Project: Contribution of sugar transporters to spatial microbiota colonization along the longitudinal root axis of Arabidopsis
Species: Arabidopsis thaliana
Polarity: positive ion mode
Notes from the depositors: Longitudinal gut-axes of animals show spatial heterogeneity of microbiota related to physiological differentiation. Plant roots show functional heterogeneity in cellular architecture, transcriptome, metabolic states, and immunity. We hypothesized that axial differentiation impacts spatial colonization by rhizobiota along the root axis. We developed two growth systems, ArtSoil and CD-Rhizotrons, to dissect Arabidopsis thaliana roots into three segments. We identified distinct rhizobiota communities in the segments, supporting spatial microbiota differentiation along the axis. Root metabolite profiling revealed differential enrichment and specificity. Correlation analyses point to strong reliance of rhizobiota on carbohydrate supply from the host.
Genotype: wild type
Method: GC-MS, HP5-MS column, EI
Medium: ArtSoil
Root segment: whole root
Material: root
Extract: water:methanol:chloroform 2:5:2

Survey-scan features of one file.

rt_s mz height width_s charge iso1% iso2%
803 143.049 6.0e3 2 - - -
803 347.145 3.8e3 2 1 37 -
803 421.161 3.1e3 2 1 43 36
803 512.211 2.8e3 2 - - -
804 205.102 1.8e4 2 1 17 -
804 129.068 1.1e4 4 - - -
804 394.174 1.1e4 2 1 40 23
804 117.035 1.0e4 2 - - -
804 221.080 6.9e3 2 - - -
804 129.033 6.8e3 2 - - -
804 393.166 6.5e3 2 - - -
804 511.210 5.1e3 2 - - -
804 305.131 5.0e3 2 - - -
804 277.140 4.4e3 2 - - -
804 306.138 3.1e3 2 - - -
804 266.074 4.6e3 2 1 26 -
804 204.093 2.9e3 2 - - -
804 210.997 6.6e3 2 1 19 -
804 207.028 4.8e3 3 - - -
804 373.083 4.3e3 1 1 29 23
804 314.088 3.6e3 2 - - -
805 315.095 1.6e4 2 1 28 16
805 445.137 1.2e4 1 1 36 22
805 370.112 9.1e3 2 1 28 19
805 387.133 5.5e3 2 1 34 -
805 241.042 4.0e3 2 - - -
805 256.065 3.8e3 1 - - -
805 389.117 3.2e3 1 1 35 19
805 328.102 2.8e3 2 - - -
805 225.047 2.7e3 1 - - -
806 276.103 3.5e3 2 - - -
806 392.165 1.1e4 2 - - -
806 173.106 1.0e4 2 - - -
806 302.120 9.5e3 1 - - -
806 84.042 4.9e3 2 - - -
806 245.144 2.4e4 1 - - -
806 229.113 1.0e4 1 - - -
806 139.065 8.6e3 2 - - -
806 116.050 7.7e3 2 - - -
806 246.144 6.1e3 1 - - -
806 83.058 5.1e3 2 - - -
806 145.087 4.6e3 1 - - -
806 114.070 4.1e3 2 - - -
806 301.152 4.1e3 1 - - -
806 347.154 1.1e4 1 1 29 16
806 130.064 8.2e3 2 - - -
806 188.088 3.4e3 2 - - -
807 109.031 3.5e3 2 - - -
807 113.039 2.4e4 1 - - -
807 318.141 2.1e4 1 - - -
807 231.084 1.8e4 1 - - -
807 103.054 1.5e4 2 1 12 -
807 435.177 1.5e4 1 1 39 20
807 204.093 1.4e4 1 - - -
807 150.048 1.4e4 1 - - -
807 159.063 1.3e4 1 - - -
807 215.087 1.2e4 1 - - -
807 89.039 1.1e4 3 1 11 -
807 142.044 1.0e4 1 - - -
807 101.039 9.8e3 2 - - -
807 130.057 9.6e3 1 - - -
807 177.071 9.2e3 1 1 20 -
807 244.105 7.4e3 1 - - -
807 332.149 7.2e3 1 - - -
807 72.037 7.1e3 2 - - -
807 118.995 5.9e3 1 1 13 -
807 175.057 5.2e3 1 - - -
807 242.108 5.0e3 1 - - -
807 119.030 5.0e3 2 - - -
807 141.064 4.9e3 2 - - -
807 103.011 4.7e3 2 - - -
807 239.052 4.7e3 2 - - -
807 222.080 4.3e3 2 - - -
807 216.088 4.2e3 2 - - -
807 183.047 3.8e3 2 - - -
807 333.145 3.6e3 1 - - -
807 190.076 3.6e3 1 - - -
807 217.522 3.5e3 1 - - -
807 303.123 3.2e3 3 - - -
807 83.026 3.0e3 1 - - -
807 65.037 2.8e3 1 - - -
807 345.129 2.5e4 1 1 31 -
807 317.135 2.3e4 1 - - -
807 163.058 2.2e4 1 1 17 10
807 221.079 1.9e4 1 1 21 12
807 117.033 1.8e4 2 - - -
807 331.144 1.6e4 1 - - -
807 255.082 1.4e4 1 - - -
807 189.074 1.4e4 1 - - -
807 319.131 1.3e4 1 - - -
807 155.051 1.3e4 2 - - -
807 291.119 1.2e4 1 - - -
807 151.033 1.2e4 1 - - -
807 271.111 1.2e4 1 - - -
807 360.153 1.1e4 1 - - -
807 81.032 1.0e4 2 - - -
807 205.096 1.0e4 1 - - -
807 207.030 9.1e3 2 1 23 -
807 99.025 8.8e3 1 - - -
807 111.025 7.1e3 1 - - -
807 270.104 6.7e3 1 - - -
807 61.010 6.4e3 2 - - -
807 127.053 6.4e3 1 - - -
807 361.154 6.0e3 1 - - -
807 127.020 5.6e3 2 - - -
807 320.135 4.9e3 2 - - -
807 69.029 4.7e3 1 - - -
807 379.157 4.0e3 1 - - -
807 256.082 4.0e3 2 - - -
807 125.040 3.4e3 2 - - -
807 67.052 3.3e3 2 - - -
807 247.099 3.2e3 1 - - -
807 85.043 3.1e3 2 - - -
807 95.046 2.9e3 1 - - -
807 201.068 2.7e3 1 - - -
807 105.031 6.5e3 4 - - -
807 78.024 6.1e3 145 - - -
807 91.053 4.0e3 2 1 14 -
807 253.011 3.8e3 3 1 27 -
810 189.075 8.0e3 3 - - -
810 333.129 7.7e3 2 1 28 18
810 307.147 5.0e3 2 1 30 15
810 277.140 3.9e3 2 1 23 23
810 219.093 3.7e3 1 - - -
810 205.101 3.6e3 3 - - -
810 349.123 3.2e3 1 1 33 -
811 247.112 3.3e3 2 - - -
813 217.094 2.3e4 1 - - -
813 257.097 5.7e3 2 1 27 -
813 289.122 3.1e3 2 1 22 -
813 317.152 9.0e3 2 1 31 16
813 251.086 6.5e3 1 - - -
813 221.065 5.9e3 1 - - -
814 129.034 5.9e3 2 - - -
814 201.126 5.2e3 1 - - -
814 103.015 5.0e3 1 - - -
814 117.034 4.8e3 3 - - -
814 152.080 2.9e3 2 - - -
814 83.083 2.8e3 1 - - -
814 117.067 4.1e3 3 - - -
814 247.112 3.2e3 3 1 25 -
814 127.023 3.0e3 39 - - -
814 370.123 3.0e3 2 - - -
814 356.108 3.5e3 1 - - -
814 292.127 9.7e3 2 1 31 -
814 133.012 3.5e3 6 - - -
815 172.093 3.8e3 2 - - -
815 300.065 3.4e3 2 - - -
815 299.065 1.4e4 2 1 25 14
815 174.108 2.9e3 2 1 22 11
817 276.085 1.1e4 2 1 20 14
817 86.004 3.7e3 2 - - -
817 221.080 4.6e3 3 1 26 -
817 355.062 3.1e3 2 - - -
817 218.084 3.9e3 4 - - -
817 293.131 2.9e3 1 - - -
819 171.072 6.6e3 2 1 22 11
819 117.038 2.7e3 2 - - -
820 204.094 2.8e3 2 - - -
823 334.197 5.3e3 2 1 32 15
823 128.085 3.0e3 2 - - -
824 392.165 9.0e3 3 1 33 18
824 302.117 7.5e3 3 1 22 14
824 218.081 4.2e3 9 - - -
825 189.073 5.0e3 3 1 22 -
825 255.115 3.3e3 2 - - -
825 372.152 4.3e3 2 - - -
826 295.096 7.8e3 2 1 31 18
826 133.045 5.0e3 2 - - -
826 476.992 4.2e3 2 1 29 18
826 219.078 2.7e3 3 - - -
826 207.029 2.3e4 2 1 21 15
826 266.995 1.5e4 2 1 28 21
826 458.962 1.2e4 2 1 45 36
826 474.994 1.1e4 2 - - -
826 324.981 1.1e4 2 1 32 -
826 326.967 5.8e3 2 1 32 -
826 475.995 5.8e3 2 - - -
826 489.045 3.6e3 2 1 49 41
826 413.048 3.6e3 2 - - -
826 384.948 3.6e3 2 - - -
826 325.980 3.5e3 2 - - -
826 248.984 2.9e3 2 - - -
826 415.031 4.8e3 2 1 37 33
826 265.018 4.0e3 2 - - -
826 267.994 3.6e3 2 - - -
826 339.030 2.8e3 2 - - -
828 217.072 2.4e4 15 - - -
828 218.084 4.9e3 2 - - -
828 299.064 4.8e3 2 1 23 17
828 357.105 3.8e3 1 - - -
828 270.104 2.8e3 2 - - -
830 193.027 3.2e3 2 - - -
831 191.087 1.7e4 2 1 18 10
831 129.065 4.2e3 2 - - -
832 66.020 3.5e3 17 - - -
832 218.081 5.8e3 1 - - -
832 450.201 3.8e3 34 1 41 -
832 333.127 1.6e4 1 1 33 -
833 292.127 1.1e4 2 1 32 15
